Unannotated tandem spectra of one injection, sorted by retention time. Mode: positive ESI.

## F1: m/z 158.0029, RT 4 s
55.9349 0.085
78.9972 0.099
88.9684 0.021
97.0076 0.417
106.9919 0.487
125.0025 1.000
125.9610 0.021
128.9506 0.096
135.9453 0.048
146.9613 0.054
153.9559 0.029

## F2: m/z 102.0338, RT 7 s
55.0547 0.021
56.9652 1.000
60.0448 0.031
60.9581 0.023
70.0128 0.103
78.9973 0.027
79.0180 0.591
84.9598 0.223
85.0284 0.026
88.0232 0.219
97.0076 0.151

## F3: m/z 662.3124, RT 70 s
86.0967 0.046
112.0370 0.035
116.0707 0.033
150.0888 0.137
203.0526 0.102
213.1234 0.082
245.0625 0.171
293.1476 0.135
305.0840 1.000
309.1780 0.130
338.2044 0.037
350.2045 0.094
356.1505 0.093
368.1500 0.036
380.2169 0.472
432.1835 0.128
464.2350 0.090
662.3146 0.581

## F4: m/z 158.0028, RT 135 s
55.9348 0.025
78.9971 0.082
97.0076 0.434
106.9919 0.435
125.0025 1.000
128.9505 0.024

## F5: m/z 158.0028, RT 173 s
78.9971 0.080
97.0075 0.433
106.9919 0.427
125.0024 1.000

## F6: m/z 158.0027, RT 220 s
78.9971 0.079
97.0075 0.439
106.9918 0.426
125.0024 1.000

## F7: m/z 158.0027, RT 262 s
78.9972 0.077
97.0076 0.437
106.9919 0.420
112.0756 0.023
112.1120 0.034
125.0025 1.000

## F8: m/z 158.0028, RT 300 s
57.0703 0.020
78.9971 0.076
97.0075 0.419
106.9919 0.418
112.1119 0.021
125.0024 1.000
148.0184 0.021

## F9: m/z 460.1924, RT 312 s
162.1124 0.040
337.1116 0.038
355.1238 0.025
373.1353 0.245
374.1389 0.021
391.1461 1.000
392.1492 0.083
396.1512 0.054
409.1565 0.105
414.1619 0.159

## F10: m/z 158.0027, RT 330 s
78.9971 0.076
97.0075 0.426
106.9919 0.420
112.1120 0.033
125.0024 1.000

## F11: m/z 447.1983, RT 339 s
365.1435 0.108
383.1561 0.141
392.1614 0.197
392.6635 0.086
401.1670 1.000
401.6689 0.107
402.1697 0.082
410.1726 0.036
419.1774 1.000
420.1805 0.090
424.1829 0.024
437.1881 0.102
442.1940 0.036

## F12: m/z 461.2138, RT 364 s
89.0597 0.029
95.0853 0.020
165.0911 0.037
271.1150 0.039
379.1591 0.125
385.2205 0.020
397.1717 0.198
397.6741 0.029
406.1771 0.182
406.6792 0.084
415.1825 1.000
415.6838 0.054
416.1855 0.102
433.1930 0.795
434.1961 0.080
438.1990 0.025
451.2035 0.074
456.2085 0.026

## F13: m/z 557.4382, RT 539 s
153.8416 0.038
171.1383 0.079
269.2134 0.041
271.2355 0.044
295.3162 0.042
388.3838 0.046
523.4089 0.046
557.4451 1.000

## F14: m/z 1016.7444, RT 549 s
57.0703 0.029
71.0857 0.024
89.0596 0.026
95.0856 0.022
171.1378 0.022
199.1691 0.244
227.2006 1.000
228.2038 0.048
255.2315 0.226

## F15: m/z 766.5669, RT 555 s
59.0496 0.044
73.0651 0.047
95.0856 0.021
171.1378 0.055
199.1689 0.128
227.2007 1.000
228.2043 0.079
255.2319 0.115
283.2628 0.046
285.2064 0.107

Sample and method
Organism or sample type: Homo sapiens
MS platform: Q Exactive
Study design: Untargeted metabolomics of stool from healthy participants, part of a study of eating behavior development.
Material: stool
Extract: ethanol-water (9:1)
Method: C18 RP-UHPLC, Q Exactive, positive mode
Clinical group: healthy
Dataset: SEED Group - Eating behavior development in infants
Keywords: Metabolomics
Accession: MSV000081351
